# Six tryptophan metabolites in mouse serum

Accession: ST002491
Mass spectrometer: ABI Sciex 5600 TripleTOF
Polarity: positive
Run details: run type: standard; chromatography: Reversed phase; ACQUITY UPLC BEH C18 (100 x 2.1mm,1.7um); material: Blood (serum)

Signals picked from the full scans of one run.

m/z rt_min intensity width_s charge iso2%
544.338 12.56 3.3e3 36 1 -
500.277 12.69 1.4e3 21 - -
503.297 12.74 1.6e3 34 - -
524.371 12.78 1.5e3 23 - -
813.540 12.78 1.3e3 23 - -
784.080 12.82 2.1e3 26 1 -
795.573 12.86 1.7e3 34 - -
241.141 12.86 1.7e3 10 - -
771.065 12.86 1.6e3 21 - -
397.381 12.86 1.6e3 21 - -
808.026 12.86 1.4e3 13 - -
799.527 12.86 1.4e3 16 2 -
339.165 12.91 2.0e3 26 - -
795.565 12.91 1.8e3 36 - -
805.541 12.91 1.6e3 13 - -
412.776 12.91 1.5e3 62 - -
834.033 12.91 1.3e3 34 - -
792.555 12.95 1.9e3 36 1 -
790.609 12.95 1.4e3 21 - -
542.322 12.95 1.4e3 31 - -
525.370 12.99 1.7e3 13 - -
854.567 13.04 2.4e3 16 - -
502.292 13.08 4.4e3 49 - -
796.073 13.08 1.6e3 23 - -
799.539 13.08 1.6e3 13 - -
792.052 13.08 1.6e3 16 - -
445.763 13.08 1.4e3 16 - -
568.336 13.12 2.5e3 31 1 -
838.543 13.12 2.3e3 16 - -
422.263 13.12 2.2e3 21 2 -
195.101 13.12 1.8e3 26 - -
896.048 13.12 1.8e3 16 - -
860.496 13.12 1.7e3 18 - -
520.338 13.17 6.4e3 39 1 -
787.538 13.17 6.4e3 23 - -
756.141 13.17 5.1e3 16 - -
802.545 13.17 2.6e3 21 - -
478.291 13.17 2.1e3 57 - -
876.568 13.17 2.1e3 39 - -
167.069 13.17 1.7e3 13 - -
720.587 13.17 1.4e3 21 - -
526.292 13.21 8.9e3 13 1 13
920.204 13.21 2.1e3 10 - -
409.247 13.21 2.0e3 31 - -
806.025 13.21 2.0e3 26 - -
546.348 13.21 1.7e3 28 - -
820.526 13.21 1.4e3 13 - -
816.821 13.21 1.4e3 28 - -
799.034 13.21 1.4e3 18 - -
744.586 13.25 2.2e3 23 - -
777.539 13.25 2.0e3 41 - -
759.642 13.30 7.9e3 26 - -
398.761 13.30 4.7e3 148 - -
339.161 13.30 3.1e3 13 - -
814.547 13.30 3.1e3 23 1 -
757.617 13.30 3.0e3 23 - -
870.820 13.30 3.0e3 47 - -
802.050 13.30 2.4e3 31 - -
818.854 13.30 2.3e3 47 - -
774.587 13.30 2.2e3 57 - -
338.171 13.30 1.9e3 28 - -
496.339 13.34 5.9e3 13 - -
794.561 13.34 5.6e3 18 2 -
768.551 13.34 4.6e3 31 - -
790.561 13.34 4.0e3 36 - -
822.594 13.34 3.8e3 16 - -
524.369 13.34 3.6e3 62 - -
795.610 13.34 3.5e3 31 - -
848.547 13.34 3.4e3 8 1 -
867.642 13.34 2.5e3 21 - -
808.040 13.34 2.4e3 23 - -
792.545 13.34 2.3e3 10 - -
769.587 13.34 1.7e3 8 - -
741.519 13.34 1.7e3 41 - -
736.568 13.34 1.6e3 44 - -
785.661 13.34 1.3e3 21 - -
758.633 13.38 4.7e3 31 - -
784.110 13.38 2.7e3 16 - -
406.248 13.38 2.7e3 34 - -
792.704 13.38 1.5e3 23 - -
445.757 13.38 1.3e3 13 - -
800.032 13.43 3.9e3 18 - -
793.556 13.43 2.5e3 16 2 -
413.280 13.43 1.9e3 44 - -
858.601 13.43 1.9e3 21 - -
833.586 13.47 1.7e4 67 - -
796.581 13.47 6.0e3 73 - -
804.548 13.47 5.7e3 31 1 -
786.525 13.47 5.5e3 21 - -
820.621 13.47 3.3e3 13 - -
777.550 13.47 3.1e3 13 2 -
813.553 13.47 2.6e3 23 - -
522.353 13.47 2.3e3 41 - -
827.050 13.47 2.1e3 16 - -
860.488 13.47 1.8e3 34 - -
319.160 13.47 1.6e3 18 - -
391.282 13.47 1.3e3 16 - -
780.548 13.51 7.0e4 148 1 -
797.596 13.51 4.9e3 18 - -
184.073 13.51 3.7e3 10 - -
854.560 13.51 3.4e3 34 1 -
824.540 13.51 3.0e3 36 - -
812.541 13.51 2.8e3 36 - -
800.571 13.51 2.8e3 23 - -
790.619 13.51 2.7e3 28 - -
507.361 13.51 2.1e3 44 - -
793.595 13.51 2.1e3 18 - -
802.557 13.51 1.9e3 23 - -
763.586 13.56 5.3e3 44 1 -
857.586 13.56 4.7e3 18 - -
784.650 13.56 3.7e3 18 - -
399.262 13.56 3.2e3 60 2 -
732.555 13.56 2.7e3 26 - -
798.523 13.56 2.1e3 26 - -
862.494 13.56 2.0e3 18 - -
504.344 13.56 1.7e3 39 - -
407.248 13.56 1.5e3 41 - -
787.029 13.60 8.1e3 109 2 -
784.082 13.60 6.8e3 13 - -
769.577 13.60 5.0e3 28 - -
785.647 13.60 4.7e3 41 - -
770.562 13.60 4.1e3 39 - -
781.050 13.60 3.7e3 85 - -
906.559 13.60 1.5e3 10 - -
832.581 13.64 2.9e4 78 - -
798.595 13.64 4.9e3 47 1 -
795.588 13.64 4.5e3 23 - -
826.574 13.64 3.5e3 23 - -
740.522 13.64 3.2e3 23 - -
813.047 13.64 2.8e3 16 - -
788.656 13.64 2.5e3 16 - -
758.152 13.64 2.5e3 23 - -
720.580 13.64 2.4e3 21 - -
825.040 13.64 2.3e3 26 1 -
407.256 13.64 1.4e3 21 - -
407.747 13.69 7.8e3 142 2 -
795.606 13.69 5.6e3 31 - -
770.602 13.69 3.0e3 41 - -
848.533 13.69 2.9e3 34 1 -
870.828 13.69 2.7e3 13 - -
783.070 13.69 2.7e3 21 - -
756.189 13.69 2.2e3 26 - -
768.563 13.73 8.7e3 67 - -
819.589 13.73 4.7e3 13 - -
782.062 13.73 3.2e3 73 - -
796.754 13.73 2.9e3 28 - -
794.569 13.73 2.2e3 28 - -
795.560 13.73 2.1e3 21 - -
83.996 13.73 1.5e3 78 - -
731.595 13.73 1.4e3 23 - -
786.531 13.77 6.9e3 65 - -
770.065 13.77 4.7e3 31 2 -
778.043 13.77 3.7e3 28 - -
793.542 13.77 3.1e3 21 - -
406.245 13.77 2.9e3 10 - -
807.076 13.77 2.1e3 16 - -
808.637 13.77 1.6e3 28 - -
787.534 13.81 7.4e3 41 - -
785.089 13.81 4.7e3 36 - -
406.747 13.81 3.2e3 44 - -
795.730 13.81 3.1e3 28 3 -
789.533 13.81 2.4e3 60 - -
871.869 13.81 1.6e3 16 - -
825.547 13.86 3.7e3 23 - -
838.621 13.86 3.6e3 34 - -
791.544 13.86 3.2e3 41 - -
808.067 13.86 2.8e3 41 - -
409.249 13.86 2.2e3 60 - -
771.610 13.86 1.9e3 23 - -
852.598 13.86 1.7e3 26 - -
480.334 13.86 1.7e3 34 - -
840.279 13.90 1.2e4 132 - -
794.601 13.90 1.1e4 70 - -
792.554 13.90 5.4e3 21 - -
894.999 13.90 3.7e3 31 - -
720.587 13.90 3.3e3 10 - -
796.526 13.90 2.9e3 16 - -
784.105 13.90 2.3e3 23 - -
800.541 13.94 6.8e3 67 - -
768.575 13.94 5.6e3 21 - -
793.567 13.94 4.1e3 26 - -
870.812 13.94 3.4e3 60 - -
785.535 13.94 2.5e3 21 - -
750.536 13.94 2.4e3 26 - -
842.976 13.94 2.2e3 34 - -
863.409 13.94 2.0e3 28 - -
811.657 13.99 3.5e3 23 - -
758.283 13.99 3.0e3 23 - -
843.451 13.99 2.3e3 18 - -
793.715 13.99 2.3e3 18 - -
799.031 13.99 2.2e3 39 - -
803.585 13.99 1.4e3 16 - -
759.571 14.03 2.6e6 26 1 -
766.551 14.03 1.3e4 119 1 -
756.153 14.03 1.0e4 98 1 42
841.337 14.03 7.4e3 117 - -
842.402 14.03 4.3e3 21 - -
802.046 14.03 4.1e3 36 2 -
795.739 14.03 4.1e3 16 - -
786.664 14.03 3.5e3 13 - -
819.588 14.03 3.4e3 16 1 73
858.585 14.03 3.0e3 16 - -
339.162 14.03 2.8e3 52 - -
814.042 14.03 2.1e3 21 - -
896.040 14.03 1.7e3 21 - -
789.027 14.07 4.3e3 16 - -
874.575 14.07 4.1e3 13 - -
800.044 14.07 2.9e3 23 - -
812.031 14.07 2.3e3 28 - -
409.743 14.07 1.9e3 16 - -
826.593 14.07 1.9e3 47 - -
808.028 14.07 1.8e3 13 - -
906.564 14.07 1.3e3 26 - -
421.764 14.12 4.0e3 10 2 -
757.611 14.12 4.0e3 21 - -
867.645 14.12 2.4e3 39 - -
792.587 14.12 1.8e3 18 - -
764.602 14.12 1.8e3 23 - -
838.613 14.16 5.0e3 13 - -
771.565 14.16 2.8e3 28 - -
785.655 14.16 2.7e3 13 - -
818.858 14.16 2.2e3 23 - -
796.518 14.16 1.9e3 21 - -
779.047 14.16 1.8e3 23 - -
801.043 14.20 5.0e3 21 2 -
479.331 14.20 4.3e3 44 - -
861.487 14.20 2.7e3 21 - -
184.075 14.20 1.8e3 18 - -
866.574 14.20 1.7e3 10 - -
774.586 14.25 4.0e3 18 - -
794.559 14.25 3.3e3 49 - -
790.543 14.25 3.1e3 31 - -
740.510 14.25 2.3e3 31 - -
892.878 14.25 1.7e3 34 - -
420.758 14.25 1.7e3 21 2 -
796.589 14.29 6.3e3 28 - -
790.679 14.29 5.8e3 10 - -
770.558 14.29 4.9e3 13 - -
795.740 14.29 4.7e3 10 - -
813.053 14.29 2.9e3 16 2 -
871.875 14.29 2.2e3 13 - -
819.862 14.29 1.6e3 31 - -
758.566 14.33 1.9e6 117 - -
788.030 14.33 5.4e3 60 - -
824.541 14.33 3.2e3 18 - -
797.520 14.33 2.3e3 16 - -
507.364 14.33 2.2e3 18 - -
406.246 14.33 1.9e3 39 - -
790.037 14.33 1.8e3 16 - -
818.588 14.38 6.9e3 60 - -
819.581 14.38 5.3e3 26 - -
860.611 14.38 3.4e3 49 - -
422.764 14.38 2.3e3 16 - -
337.166 14.42 6.6e3 127 - -
408.746 14.42 5.3e3 127 1 -
831.570 14.42 2.7e3 18 - -
821.619 14.42 2.5e3 34 - -
894.987 14.42 2.3e3 31 - -
764.585 14.42 2.0e3 13 - -
822.595 14.42 2.0e3 21 - -
819.601 14.42 1.9e3 23 - -
757.549 14.42 1.8e3 10 - -
759.662 14.46 4.6e3 18 - -
790.533 14.46 3.2e3 21 - -
815.057 14.46 2.6e3 16 - -
843.982 14.46 2.2e3 41 - -
834.663 14.46 1.9e3 28 - -
784.082 14.51 6.3e3 13 - -
770.565 14.51 5.6e3 16 - -
770.062 14.51 3.2e3 34 - -
791.551 14.51 3.1e3 34 - -
777.539 14.51 3.0e3 39 - -
803.039 14.51 2.9e3 16 - -
769.594 14.51 2.7e3 21 1 -
802.594 14.51 2.7e3 18 - -
789.544 14.51 2.1e3 34 - -
848.547 14.51 1.7e3 18 - -
478.327 14.55 1.1e4 168 - -
799.533 14.55 5.8e3 75 - -
842.390 14.55 4.3e3 28 - -
810.524 14.55 2.6e3 23 - -
796.524 14.55 2.5e3 16 - -
860.488 14.55 2.1e3 16 - -
790.556 14.55 2.1e3 16 - -
783.094 14.59 4.6e3 13 - -
469.185 14.59 3.7e3 13 - -
798.526 14.59 3.6e3 47 2 -
758.429 14.59 2.1e3 23 - -
792.059 14.59 1.4e3 16 - -
787.537 14.63 7.5e3 13 - -
769.560 14.63 6.6e3 60 - -
820.603 14.63 3.6e3 16 - -
816.820 14.63 2.4e3 8 - -
678.435 14.63 2.3e3 23 - -
420.751 14.63 2.2e3 21 - -
787.676 14.63 1.9e3 21 - -
782.075 14.68 5.1e3 28 - -
793.553 14.68 3.7e3 44 - -
760.669 14.68 2.4e3 16 - -
406.748 14.68 2.4e3 21 - -
825.036 14.68 1.5e3 23 - -
768.578 14.72 6.8e3 26 - -
784.071 14.72 3.7e3 13 - -
408.250 14.72 3.4e3 57 - -
284.292 14.72 1.6e3 16 - -
319.163 14.72 1.3e3 16 - -
758.166 14.76 5.1e3 28 - -
807.063 14.76 3.6e3 10 - -
795.069 14.76 3.3e3 13 - -
399.262 14.76 3.1e3 39 - -
783.634 14.76 3.1e3 16 - -
790.044 14.76 2.7e3 18 2 -
786.027 14.76 2.6e3 34 - -
789.606 14.81 1.8e4 342 - -
796.076 14.81 3.7e3 23 - -
768.550 14.81 3.0e3 21 - -
770.574 14.81 2.7e3 21 - -
861.612 14.81 2.6e3 10 - -
876.587 14.81 1.7e3 23 - -
757.192 14.81 1.5e3 18 - -
786.523 14.85 7.5e3 13 1 -
798.604 14.85 3.9e3 23 - -
792.700 14.85 3.2e3 54 3 -
793.054 14.85 2.5e3 23 - -
849.529 14.85 1.7e3 16 - -
83.996 14.85 1.6e3 21 - -
769.589 14.89 2.2e3 26 - -
871.872 14.89 1.3e3 21 - -
800.537 14.94 5.3e3 60 - -
790.612 14.94 4.4e3 34 - -
795.738 14.94 4.1e3 49 - -
479.328 14.94 3.9e3 36 - -
826.548 14.94 3.4e3 10 - -
813.038 14.94 3.3e3 41 1 -
778.549 14.94 3.2e3 18 - -
802.540 14.94 2.1e3 41 - -
411.264 14.94 1.9e3 34 - -
778.037 14.94 1.5e3 18 - -
800.562 14.94 1.4e3 31 - -
758.452 14.94 1.4e3 13 - -
784.580 14.98 1.9e5 181 - -
784.096 14.98 6.2e3 34 - -
798.530 14.98 4.2e3 34 - -
785.642 14.98 3.5e3 26 - -
622.407 14.98 3.2e3 26 - -
906.575 14.98 2.9e3 23 - -
422.264 14.98 2.8e3 18 2 -
791.533 14.98 2.4e3 23 - -
184.074 14.98 2.0e3 23 - -
770.546 14.98 1.9e3 18 - -
803.551 14.98 1.9e3 39 - -
732.550 14.98 1.5e3 34 - -
409.252 14.98 1.3e3 52 - -
757.143 15.02 3.1e3 31 - -
419.747 15.02 3.1e3 70 - -
825.551 15.02 2.1e3 18 - -
826.036 15.02 1.9e3 18 - -
858.592 15.07 4.8e3 78 - -
791.569 15.07 4.4e3 23 - -
812.545 15.07 3.9e3 62 - -
745.589 15.07 3.6e3 21 - -
792.539 15.07 2.4e3 18 - -
805.551 15.11 1.2e4 109 - -
790.678 15.11 6.5e3 52 - -
811.660 15.11 6.2e3 13 - -
857.583 15.11 5.1e3 70 - -
820.594 15.11 4.2e3 16 - -
838.631 15.11 3.6e3 21 - -
811.526 15.11 3.3e3 21 - -
785.103 15.11 2.9e3 39 - -
920.204 15.11 2.6e3 26 - -
398.764 15.11 2.2e3 16 - -
892.867 15.11 1.9e3 26 - -
796.617 15.11 1.9e3 16 - -
806.562 15.15 1.1e4 210 - -
785.085 15.15 6.5e3 28 1 -
866.583 15.15 4.5e3 28 - -
780.079 15.15 4.5e3 34 - -
788.530 15.15 4.3e3 10 - -
862.620 15.15 2.2e3 26 - -
795.556 15.15 2.0e3 18 - -
748.577 15.15 1.9e3 26 - -
736.581 15.15 1.7e3 36 - -
837.612 15.20 1.1e4 194 1 -
865.524 15.20 6.5e3 34 - -
814.561 15.20 2.9e3 10 1 -
742.536 15.20 2.4e3 18 - -
809.643 15.20 2.2e3 34 - -
852.598 15.20 1.7e3 28 - -
869.764 15.24 7.3e3 60 - -
790.600 15.24 5.6e3 21 - -
812.035 15.24 4.0e3 31 - -
800.611 15.24 2.7e3 18 - -
896.050 15.24 2.5e3 21 - -
843.463 15.24 2.4e3 18 - -
445.762 15.24 1.4e3 23 - -
921.262 15.24 1.4e3 44 - -
794.730 15.28 6.6e3 129 - -
870.821 15.28 3.8e3 49 - -
791.686 15.28 3.6e3 28 - -
